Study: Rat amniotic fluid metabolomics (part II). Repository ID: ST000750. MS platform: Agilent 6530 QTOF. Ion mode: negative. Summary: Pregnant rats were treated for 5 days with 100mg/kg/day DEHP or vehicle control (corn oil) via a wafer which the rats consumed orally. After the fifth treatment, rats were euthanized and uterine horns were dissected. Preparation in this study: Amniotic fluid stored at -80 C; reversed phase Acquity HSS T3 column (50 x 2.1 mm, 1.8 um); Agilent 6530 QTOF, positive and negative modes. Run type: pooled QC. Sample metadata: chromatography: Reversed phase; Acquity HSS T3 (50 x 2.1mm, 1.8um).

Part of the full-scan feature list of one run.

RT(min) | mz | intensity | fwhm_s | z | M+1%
5.20 | 263.104 | 8.1e4 | 6 | 1 | 14
5.25 | 486.305 | 1.7e4 | 4 | 1 | 25
5.27 | 297.064 | 1.9e4 | 4 | 1 | 14
5.28 | 137.037 | 2.8e4 | 5 | 1 | 10
5.28 | 205.025 | 2.2e4 | 5 | 1 | 12
5.35 | 187.007 | 9.0e5 | 6 | 1 | 8
5.35 | 397.004 | 3.6e4 | 5 | 1 | 16
5.35 | 254.994 | 2.3e4 | 7 | 1 | 11
5.50 | 212.979 | 8.0e4 | 7 | 1 | 5
5.50 | 168.989 | 5.7e4 | 7 | 1 | 3
5.87 | 230.997 | 2.5e4 | 6 | 1 | 12
6.13 | 131.071 | 1.4e4 | 7 | 1 | 7
6.35 | 361.130 | 1.5e4 | 6 | 1 | 23
6.38 | 508.290 | 1.3e5 | 4 | 1 | 26
6.43 | 595.322 | 1.3e4 | 4 | 1 | 34
6.50 | 252.045 | 1.9e4 | 5 | 1 | 14
6.57 | 666.359 | 8.9e4 | 4 | 1 | 34
6.60 | 345.134 | 1.6e4 | 6 | 1 | 22
6.63 | 243.171 | 1.6e4 | 5 | 1 | 14
6.63 | 740.337 | 1.6e4 | 4 | 1 | 40
6.96 | 199.007 | 3.9e4 | 7 | 1 | 11
7.26 | 112.986 | 2.1e4 | 223 | - | -
7.39 | 204.066 | 2.6e4 | 6 | 1 | 16
7.41 | 345.135 | 6.1e4 | 5 | 1 | 20
8.01 | 174.956 | 1.9e4 | 220 | - | -
8.17 | 137.024 | 1.0e5 | 10 | 1 | 8
8.18 | 297.038 | 5.0e4 | 7 | 1 | 16
8.20 | 205.012 | 1.3e4 | 10 | 1 | 9
8.47 | 414.125 | 1.2e4 | 9 | - | -
8.51 | 691.278 | 1.5e6 | 5 | 1 | 44
8.51 | 345.135 | 1.4e6 | 6 | 1 | 21
8.51 | 381.111 | 1.2e5 | 6 | 1 | 21
8.51 | 713.260 | 1.9e5 | 5 | 1 | 43
8.55 | 413.122 | 5.4e4 | 9 | - | -
8.55 | 475.092 | 1.3e4 | 9 | 1 | 27
8.56 | 403.093 | 1.3e4 | 9 | 1 | 24
8.60 | 294.055 | 4.2e4 | 4 | 1 | 16
8.92 | 347.150 | 1.7e5 | 5 | 1 | 21
8.92 | 415.137 | 2.1e4 | 5 | 1 | 22
8.92 | 383.127 | 1.7e4 | 5 | 1 | 21
9.02 | 245.049 | 2.1e4 | 32 | - | -
9.20 | 741.378 | 1.4e4 | 5 | 1 | 41
9.21 | 777.827 | 1.4e4 | 5 | 2 | 77
9.22 | 766.836 | 6.7e4 | 4 | 2 | 79
9.49 | 119.036 | 3.0e4 | 2 | 1 | 7
9.49 | 966.001 | 2.0e4 | 9 | 1 | 23
9.52 | 731.317 | 1.4e4 | 4 | 2 | 82
9.93 | 255.087 | 3.2e4 | 5 | 1 | 14
10.07 | 604.316 | 9.0e4 | 5 | 2 | 68
10.07 | 622.304 | 2.6e4 | 5 | 2 | 66
10.70 | 774.822 | 1.9e4 | 4 | 2 | 80
10.77 | 187.097 | 2.5e4 | 5 | 1 | 11
10.82 | 904.391 | 1.4e4 | 5 | 1 | 46
11.56 | 385.169 | 1.4e4 | 21 | 1 | 24
11.72 | 159.102 | 1.4e4 | 5 | 1 | 11
11.86 | 526.265 | 1.9e4 | 5 | 2 | 55
12.05 | 696.772 | 1.6e4 | 5 | 2 | 82
12.09 | 617.737 | 1.4e4 | 5 | 2 | 72
12.11 | 207.066 | 1.4e5 | 5 | 1 | 12
12.12 | 275.053 | 2.0e4 | 6 | 1 | 15
12.69 | 229.053 | 1.8e4 | 24 | 1 | 14
12.89 | 716.854 | 2.3e4 | 5 | 2 | 72
12.91 | 383.153 | 3.1e4 | 13 | 1 | 23
13.05 | 235.098 | 7.4e4 | 5 | 1 | 16
13.05 | 191.108 | 4.6e4 | 5 | 1 | 15
13.05 | 281.103 | 2.9e4 | 5 | 1 | 16
13.05 | 257.079 | 1.5e4 | 6 | 1 | 16
13.06 | 221.118 | 1.6e4 | 5 | 1 | 15
13.07 | 177.128 | 1.2e4 | 5 | 1 | 16
13.14 | 462.177 | 1.6e4 | 5 | 1 | 28
13.44 | 395.163 | 3.0e4 | 5 | 1 | 25
13.44 | 405.192 | 1.6e4 | 5 | 1 | 23
13.56 | 943.999 | 1.2e4 | 5 | 2 | 106
13.88 | 407.208 | 6.6e4 | 5 | 1 | 23
13.88 | 397.179 | 6.3e4 | 5 | 1 | 24
13.97 | 381.122 | 1.6e4 | 5 | 1 | 20
13.97 | 345.146 | 1.2e4 | 5 | 1 | 22
14.01 | 541.265 | 1.6e4 | 5 | 1 | 30
14.06 | 313.120 | 1.3e4 | 5 | 1 | 23
14.33 | 112.986 | 2.2e4 | 688 | - | -
14.46 | 539.250 | 1.6e4 | 5 | 1 | 30
14.48 | 313.119 | 2.1e4 | 5 | 1 | 18
14.58 | 369.174 | 3.8e4 | 15 | 1 | 21
14.65 | 221.083 | 1.4e4 | 5 | - | -
15.37 | 583.256 | 2.2e4 | 5 | 1 | 39
15.42 | 367.159 | 5.0e5 | 17 | 1 | 20
15.44 | 435.146 | 2.8e4 | 21 | - | -
15.44 | 293.139 | 1.6e4 | 5 | 1 | 22
15.63 | 350.028 | 8.9e4 | 5 | 1 | 17
15.73 | 239.093 | 1.4e5 | 5 | 1 | 14
15.79 | 185.097 | 3.8e4 | 5 | 1 | 17
15.79 | 229.087 | 1.7e4 | 4 | 1 | 15
15.79 | 297.073 | 1.6e4 | 5 | 1 | 17
15.85 | 242.176 | 2.9e4 | 5 | 1 | 16
15.86 | 241.087 | 5.9e4 | 5 | 1 | 15
15.88 | 347.244 | 1.8e4 | 4 | 1 | 18
15.89 | 185.117 | 1.3e4 | 6 | 1 | 12
15.93 | 413.201 | 3.6e4 | 15 | 1 | 25
16.03 | 369.175 | 5.1e4 | 17 | 1 | 21
16.20 | 247.097 | 7.9e4 | 5 | 1 | 16
16.37 | 187.134 | 1.9e4 | 5 | 1 | 11
16.45 | 325.202 | 3.1e4 | 5 | 1 | 20
16.60 | 325.202 | 2.9e4 | 5 | 1 | 21
17.31 | 369.175 | 1.4e5 | 18 | 1 | 21
17.32 | 309.171 | 1.4e4 | 5 | 1 | 19
17.35 | 187.134 | 1.2e4 | 6 | 1 | 11
17.48 | 397.206 | 6.9e4 | 16 | 1 | 24
17.55 | 329.233 | 5.7e4 | 5 | 1 | 19
17.65 | 434.219 | 2.9e4 | 5 | 1 | 31
17.69 | 293.176 | 1.3e4 | 5 | 1 | 18
17.71 | 329.233 | 6.1e4 | 5 | 1 | 20
17.79 | 448.308 | 4.3e4 | 5 | 1 | 29
17.87 | 395.190 | 1.3e4 | 19 | 1 | 26
17.92 | 174.956 | 2.2e4 | 687 | - | -
18.07 | 329.234 | 3.1e4 | 5 | 1 | 21
18.10 | 465.249 | 1.3e4 | 5 | 1 | 28
18.35 | 369.175 | 1.3e4 | 25 | - | -
18.69 | 499.291 | 1.3e4 | 5 | 1 | 27
18.73 | 267.124 | 1.8e5 | 5 | 1 | 15
18.74 | 505.208 | 1.2e4 | 5 | 1 | 29
18.80 | 263.129 | 4.5e4 | 4 | 1 | 17
18.85 | 329.233 | 6.5e4 | 7 | 1 | 20
18.90 | 205.123 | 1.9e4 | 4 | 1 | 14
18.94 | 541.339 | 2.1e4 | 4 | 1 | 34
18.94 | 531.309 | 1.2e4 | 5 | - | -
18.97 | 464.302 | 7.9e4 | 5 | 1 | 29
19.08 | 511.291 | 2.3e4 | 5 | 1 | 33
19.42 | 624.336 | 1.3e4 | 6 | 1 | 36
19.44 | 556.326 | 2.8e4 | 5 | 1 | 30
19.46 | 215.165 | 1.2e4 | 5 | 1 | 14
19.47 | 613.359 | 1.3e4 | 5 | 1 | 40
19.55 | 525.344 | 9.0e4 | 4 | 1 | 30
19.55 | 515.315 | 3.0e4 | 5 | 1 | 32
19.57 | 335.223 | 2.9e4 | 6 | 1 | 22
19.60 | 437.291 | 1.4e4 | 5 | 1 | 26
19.76 | 613.231 | 1.5e4 | 5 | 1 | 55
19.86 | 277.146 | 1.0e5 | 3 | 1 | 16
19.86 | 580.326 | 2.6e4 | 5 | 1 | 32
19.86 | 335.223 | 2.2e4 | 4 | 1 | 21
19.87 | 757.491 | 2.4e4 | 3 | 1 | 49
19.89 | 525.345 | 5.5e5 | 4 | 1 | 31
19.89 | 515.315 | 1.2e5 | 5 | 1 | 30
19.89 | 995.660 | 3.0e4 | 4 | 1 | 62
19.98 | 519.224 | 1.3e4 | 6 | 1 | 29
19.99 | 335.223 | 3.2e4 | 5 | 1 | 23
20.02 | 407.102 | 1.2e4 | 2 | - | -
20.05 | 438.991 | 1.5e4 | 8 | - | -
20.05 | 440.986 | 1.3e4 | 8 | - | -
20.06 | 398.042 | 1.6e4 | 8 | 1 | 29
20.06 | 436.032 | 2.9e4 | 8 | - | -
20.06 | 448.015 | 1.5e4 | 8 | - | -
20.07 | 680.162 | 8.0e4 | 7 | 1 | 35
20.08 | 871.396 | 1.3e5 | 6 | 1 | 52
20.08 | 877.413 | 7.8e4 | 7 | 1 | 52
20.08 | 889.372 | 1.4e4 | 6 | 1 | 52
20.08 | 918.386 | 1.2e4 | 5 | 1 | 67
20.09 | 277.146 | 9.3e6 | 7 | 1 | 21
20.09 | 577.280 | 7.4e5 | 6 | 1 | 35
20.09 | 555.297 | 1.2e5 | 5 | 1 | 34
20.09 | 638.220 | 8.8e4 | 5 | 1 | 51
20.09 | 377.070 | 4.0e4 | 5 | 1 | 31
20.09 | 676.211 | 2.6e4 | 6 | 1 | 47
20.09 | 922.336 | 2.3e4 | 6 | 1 | 56
20.09 | 134.037 | 1.8e4 | 6 | 1 | 17
20.09 | 233.155 | 1.6e4 | 6 | 1 | 17
20.09 | 619.267 | 1.3e4 | 5 | 1 | 34
20.11 | 434.036 | 4.2e4 | 8 | - | -
20.12 | 396.044 | 4.0e4 | 8 | 1 | 30
20.13 | 437.988 | 6.8e4 | 8 | - | -
20.13 | 439.984 | 6.4e4 | 8 | - | -
20.13 | 335.103 | 3.0e4 | 12 | - | -
20.13 | 441.981 | 2.0e4 | 8 | 1 | 20
20.14 | 497.997 | 2.2e4 | 5 | 1 | 27
20.14 | 498.289 | 2.0e4 | 14 | 1 | 32
20.18 | 345.132 | 4.0e4 | 7 | 1 | 20
20.20 | 347.199 | 2.3e4 | 4 | 1 | 20
20.21 | 311.223 | 2.1e5 | 4 | 1 | 19
20.21 | 507.224 | 1.1e5 | 5 | 1 | 27
20.36 | 448.308 | 3.7e5 | 5 | 1 | 28
20.36 | 897.621 | 1.8e4 | 4 | 1 | 56
20.36 | 516.294 | 2.5e4 | 5 | 1 | 32
20.40 | 397.223 | 1.2e4 | 5 | 1 | 24
20.45 | 407.281 | 2.6e4 | 5 | 1 | 28
20.51 | 481.281 | 1.9e4 | 5 | 1 | 29
20.56 | 437.291 | 2.4e4 | 5 | 1 | 27
20.56 | 391.285 | 1.2e4 | 5 | 1 | 26
20.68 | 567.317 | 1.5e4 | 5 | 1 | 37
20.73 | 448.307 | 1.3e5 | 5 | 1 | 31
20.84 | 174.956 | 2.1e4 | 77 | - | -
20.87 | 293.212 | 2.3e4 | 4 | 1 | 22
20.88 | 241.181 | 1.2e4 | 5 | 1 | 13
20.99 | 293.212 | 3.0e4 | 5 | 1 | 20
21.07 | 295.227 | 1.4e4 | 4 | 1 | 21
21.12 | 309.207 | 2.2e4 | 4 | 1 | 20
21.19 | 315.254 | 5.8e4 | 4 | 1 | 19
21.19 | 285.207 | 1.2e4 | 4 | 1 | 21
21.24 | 317.213 | 2.6e4 | 5 | 1 | 25
21.31 | 512.295 | 3.2e4 | 4 | 1 | 30
21.36 | 271.228 | 2.4e4 | 4 | 1 | 18
21.37 | 265.148 | 1.3e4 | 20 | - | -
21.43 | 317.212 | 2.9e4 | 4 | 1 | 22
21.43 | 343.192 | 1.4e4 | 3 | 1 | 27
21.46 | 293.212 | 2.2e4 | 4 | 1 | 22
21.50 | 425.185 | 1.2e4 | 5 | 1 | 27
21.51 | 295.228 | 1.1e6 | 4 | 1 | 19
21.51 | 331.204 | 8.9e4 | 3 | 1 | 19
21.51 | 363.216 | 4.3e4 | 4 | 1 | 22
21.51 | 613.445 | 2.4e4 | 3 | 1 | 40
21.51 | 353.187 | 1.9e4 | 4 | 1 | 18
21.51 | 395.154 | 1.3e4 | 4 | 1 | 42
21.54 | 507.224 | 1.3e4 | 8 | 1 | 30
21.57 | 512.300 | 2.1e5 | 4 | 1 | 26
21.57 | 447.275 | 2.6e4 | 4 | 1 | 32
21.57 | 502.271 | 2.6e4 | 4 | 1 | 24
21.57 | 580.287 | 1.3e4 | 4 | 1 | 28
21.60 | 586.315 | 1.2e4 | 3 | 1 | 32
21.61 | 317.213 | 1.5e4 | 3 | 1 | 19
21.61 | 271.228 | 1.4e4 | 4 | 1 | 19
21.62 | 437.291 | 8.2e4 | 4 | 1 | 28
21.63 | 311.223 | 1.2e5 | 3 | 1 | 19
21.65 | 538.315 | 2.9e4 | 5 | 1 | 28
21.67 | 223.170 | 1.1e4 | 3 | 1 | 15
21.70 | 463.306 | 1.6e4 | 4 | 1 | 28
21.72 | 391.286 | 1.0e5 | 3 | 1 | 26
21.72 | 343.228 | 7.3e4 | 9 | 1 | 24
21.72 | 427.262 | 1.4e4 | 3 | 1 | 27
21.73 | 562.315 | 4.5e4 | 6 | 1 | 29
21.75 | 453.322 | 2.2e4 | 5 | 1 | 27
21.75 | 431.316 | 1.4e4 | 3 | 1 | 28
21.77 | 586.315 | 6.9e4 | 3 | 1 | 33
21.77 | 378.244 | 2.1e4 | 6 | - | -
21.77 | 199.170 | 1.7e4 | 4 | 1 | 12
21.77 | 449.255 | 9.7e4 | 4 | 1 | 27
21.79 | 297.153 | 3.1e4 | 24 | 1 | 19
21.79 | 498.264 | 1.5e4 | 3 | - | -
21.81 | 297.243 | 4.3e4 | 5 | 1 | 19
21.81 | 526.315 | 1.2e4 | 3 | 1 | 32
21.83 | 538.316 | 2.5e5 | 4 | 1 | 26
21.83 | 528.287 | 3.0e4 | 4 | 1 | 29
21.83 | 606.302 | 1.4e4 | 4 | 1 | 30
21.84 | 264.160 | 1.4e4 | 11 | - | -
21.87 | 812.544 | 2.3e4 | 3 | 1 | 45
21.87 | 319.228 | 5.4e5 | 3 | 1 | 21
21.87 | 321.243 | 9.2e4 | 6 | 1 | 20
21.87 | 355.204 | 5.0e4 | 3 | 1 | 22
21.87 | 387.215 | 2.7e4 | 4 | 1 | 25
21.87 | 357.210 | 2.3e4 | 3 | 1 | 21
21.87 | 301.218 | 1.2e4 | 3 | 1 | 22
21.88 | 453.322 | 2.6e4 | 3 | 1 | 31
21.89 | 345.244 | 5.7e4 | 6 | 1 | 23
21.89 | 475.307 | 1.9e4 | 3 | 1 | 32
21.89 | 429.301 | 1.8e4 | 3 | 1 | 29
21.94 | 564.332 | 4.9e5 | 3 | 1 | 28
21.94 | 554.303 | 5.1e4 | 4 | 1 | 28
21.94 | 632.318 | 2.1e4 | 4 | 1 | 33
21.97 | 588.332 | 1.6e5 | 3 | 1 | 30
21.97 | 526.316 | 8.2e4 | 3 | 1 | 27
21.97 | 476.279 | 5.7e4 | 3 | - | -
21.97 | 578.302 | 1.7e4 | 4 | 1 | 38
21.97 | 317.212 | 1.6e4 | 3 | 1 | 23
21.98 | 612.330 | 2.2e4 | 3 | 1 | 36
21.99 | 343.228 | 1.2e4 | 3 | 1 | 22
22.00 | 500.279 | 9.6e4 | 3 | 1 | 27
22.01 | 524.279 | 3.3e4 | 3 | 1 | 29
22.02 | 144.923 | 2.0e4 | 34 | 1 | 15
22.02 | 130.944 | 7.4e4 | 43 | 1 | 13
22.02 | 100.934 | 5.8e4 | 48 | 1 | 13
22.02 | 116.928 | 2.5e4 | 80 | - | -
22.03 | 313.238 | 1.7e4 | 3 | 1 | 22
22.04 | 297.243 | 2.7e4 | 4 | 1 | 19
22.05 | 225.186 | 2.9e4 | 3 | 1 | 16
22.05 | 363.253 | 1.5e4 | 3 | 1 | 24
22.06 | 632.319 | 2.4e4 | 4 | 1 | 32
22.07 | 554.303 | 6.1e4 | 4 | 1 | 29
22.07 | 650.277 | 1.2e4 | 5 | 1 | 50
22.07 | 564.332 | 9.3e5 | 4 | 1 | 30
22.09 | 588.332 | 2.3e5 | 4 | 1 | 30
22.09 | 612.330 | 3.1e4 | 5 | 1 | 36
22.09 | 578.302 | 1.4e4 | 4 | 1 | 31
22.10 | 476.280 | 2.7e5 | 3 | 1 | 26
22.11 | 500.280 | 2.4e5 | 3 | 1 | 27
22.11 | 524.279 | 9.8e4 | 3 | 1 | 30
22.11 | 995.612 | 1.9e4 | 4 | 1 | 54
22.11 | 249.186 | 1.3e4 | 5 | 1 | 20
22.12 | 295.228 | 1.3e4 | 3 | 1 | 21
22.12 | 971.612 | 1.1e4 | 3 | 1 | 49
22.12 | 225.186 | 1.3e4 | 3 | 1 | 15
22.13 | 540.332 | 6.9e5 | 4 | 1 | 27
22.14 | 530.303 | 5.7e4 | 4 | 1 | 27
22.14 | 452.279 | 2.4e4 | 3 | 1 | 26
22.14 | 608.319 | 2.0e4 | 4 | 1 | 31
22.14 | 626.277 | 1.2e4 | 4 | 1 | 40
22.16 | 299.259 | 5.7e4 | 7 | 1 | 19
22.16 | 347.259 | 1.5e4 | 7 | 1 | 27
22.16 | 552.332 | 1.4e4 | 4 | 1 | 32
22.18 | 590.347 | 3.6e4 | 3 | 1 | 32
22.20 | 130.944 | 7.5e4 | 6 | 1 | 13
22.20 | 100.934 | 5.8e4 | 6 | 1 | 12
22.21 | 116.929 | 2.3e4 | 7 | 1 | 15
22.22 | 297.244 | 1.8e5 | 3 | 1 | 19
22.22 | 614.347 | 1.2e4 | 3 | 1 | 32
22.23 | 530.303 | 6.4e4 | 8 | 1 | 28
22.23 | 626.277 | 1.4e4 | 8 | - | -
22.24 | 540.332 | 1.1e6 | 6 | 1 | 28
22.24 | 540.535 | 7.3e4 | 3 | - | -
22.25 | 526.294 | 2.9e4 | 3 | 1 | 32
22.27 | 452.279 | 2.3e5 | 3 | 1 | 23
22.27 | 275.201 | 1.5e4 | 4 | 1 | 21
22.27 | 480.311 | 1.2e4 | 6 | - | -
22.28 | 478.295 | 3.3e4 | 3 | - | -
22.30 | 590.347 | 8.9e4 | 3 | 1 | 33
22.30 | 608.319 | 2.0e4 | 5 | - | -
22.30 | 502.295 | 2.0e4 | 3 | - | -
22.31 | 251.202 | 2.1e4 | 3 | 1 | 19
22.31 | 481.352 | 1.7e4 | 4 | 1 | 30
22.32 | 365.269 | 1.6e4 | 5 | 1 | 26
22.33 | 614.346 | 1.8e4 | 3 | 1 | 38
22.34 | 526.294 | 1.3e4 | 3 | 1 | 35
22.37 | 556.319 | 5.5e4 | 5 | 1 | 29
22.37 | 652.292 | 1.3e4 | 5 | 1 | 47
22.38 | 566.348 | 7.7e5 | 4 | 1 | 29
22.38 | 478.295 | 2.1e5 | 3 | 1 | 25
22.39 | 634.334 | 2.3e4 | 6 | 1 | 33
22.41 | 297.243 | 2.7e4 | 3 | 1 | 19
22.42 | 483.369 | 1.8e4 | 6 | 1 | 30
22.42 | 271.228 | 7.6e4 | 3 | 1 | 18
22.42 | 557.334 | 1.4e4 | 3 | - | -
22.43 | 538.335 | 1.7e4 | 2 | - | -
22.44 | 227.202 | 1.8e5 | 3 | 1 | 14
22.44 | 295.192 | 2.6e4 | 3 | 1 | 19
22.44 | 327.127 | 2.5e4 | 3 | 1 | 33
22.44 | 273.208 | 1.5e4 | 3 | 1 | 17
22.45 | 524.337 | 8.7e4 | 3 | 1 | 28
22.46 | 436.285 | 7.3e4 | 3 | 1 | 24
22.46 | 616.363 | 1.6e4 | 3 | 1 | 42
22.47 | 389.250 | 2.7e4 | 2 | 1 | 23
22.47 | 399.274 | 1.9e4 | 2 | 1 | 21
22.47 | 554.347 | 9.3e4 | 3 | 1 | 29
22.47 | 313.236 | 1.4e4 | 3 | - | -
22.47 | 544.318 | 1.2e4 | 3 | - | -
22.48 | 116.928 | 1.9e4 | 21 | - | -
22.49 | 301.218 | 2.3e5 | 3 | 1 | 21
22.50 | 671.270 | 2.7e4 | 3 | 1 | 39
22.50 | 377.143 | 2.5e4 | 3 | 1 | 36
22.50 | 345.206 | 2.2e4 | 4 | 1 | 21
22.50 | 681.301 | 2.1e4 | 3 | 1 | 39
22.50 | 913.528 | 1.2e4 | 3 | 1 | 52
22.50 | 638.366 | 1.2e4 | 3 | - | -
22.50 | 396.117 | 1.2e4 | 3 | - | -
22.51 | 277.218 | 4.0e5 | 4 | 1 | 19
22.51 | 526.353 | 9.5e4 | 3 | 1 | 28
22.51 | 516.324 | 1.4e4 | 3 | - | -
22.51 | 758.570 | 1.1e4 | 3 | 1 | 52
22.52 | 592.363 | 2.3e4 | 3 | 1 | 34
22.52 | 437.328 | 1.7e4 | 4 | - | -
22.52 | 327.256 | 1.1e4 | 5 | 1 | 22
22.53 | 465.359 | 3.7e4 | 3 | 1 | 31
22.53 | 517.389 | 2.8e4 | 3 | 1 | 38
22.54 | 509.385 | 1.2e4 | 7 | 1 | 32
22.55 | 462.302 | 2.6e4 | 3 | - | -
22.55 | 417.301 | 1.4e4 | 4 | 1 | 26
22.56 | 568.364 | 1.9e5 | 3 | 1 | 28
22.56 | 558.334 | 2.6e4 | 4 | - | -
22.56 | 393.297 | 1.1e4 | 10 | 1 | 28
22.57 | 253.218 | 5.4e5 | 3 | 1 | 16
22.57 | 321.205 | 4.2e4 | 3 | 1 | 19
22.57 | 311.169 | 4.0e4 | 13 | 1 | 19
22.57 | 353.143 | 3.1e4 | 4 | 1 | 36
22.57 | 590.366 | 2.8e4 | 3 | - | -
22.57 | 776.582 | 2.4e4 | 3 | 1 | 49
22.57 | 299.224 | 2.3e4 | 4 | 1 | 18
22.57 | 480.311 | 2.2e4 | 3 | - | -
22.57 | 529.423 | 2.0e4 | 3 | 1 | 33
22.57 | 591.381 | 1.7e4 | 3 | - | -
22.57 | 599.507 | 1.7e4 | 4 | 1 | 42
22.57 | 585.492 | 1.7e4 | 4 | 1 | 39
22.57 | 372.117 | 1.6e4 | 3 | - | -
22.60 | 552.368 | 6.2e4 | 3 | 1 | 30
22.60 | 365.247 | 2.8e4 | 3 | 1 | 21
22.60 | 375.274 | 1.3e4 | 3 | 1 | 26
22.61 | 130.944 | 8.3e4 | 15 | 1 | 12
22.61 | 100.934 | 6.2e4 | 15 | - | -
22.61 | 381.261 | 1.6e4 | 7 | 1 | 26
22.62 | 489.358 | 2.1e4 | 4 | 1 | 33
22.62 | 431.316 | 1.4e4 | 3 | 1 | 30
22.62 | 401.290 | 1.2e4 | 3 | - | -
22.63 | 391.287 | 6.9e4 | 19 | 1 | 25
22.63 | 377.273 | 5.6e4 | 10 | 1 | 27
22.63 | 636.350 | 2.2e4 | 4 | - | -
22.64 | 558.334 | 4.2e4 | 5 | 1 | 32
22.65 | 568.363 | 6.7e5 | 3 | 1 | 30
22.65 | 480.311 | 2.7e5 | 3 | 1 | 25
22.65 | 241.217 | 2.3e4 | 5 | 1 | 17
22.66 | 439.344 | 1.5e4 | 3 | 1 | 28
22.67 | 327.234 | 5.2e5 | 3 | 1 | 22
22.67 | 850.596 | 2.3e4 | 3 | 1 | 56
22.68 | 826.598 | 4.8e4 | 2 | 1 | 50
22.68 | 629.456 | 3.5e4 | 3 | 1 | 43
22.68 | 653.457 | 1.8e4 | 3 | 1 | 53
22.68 | 690.398 | 1.4e4 | 3 | 1 | 68
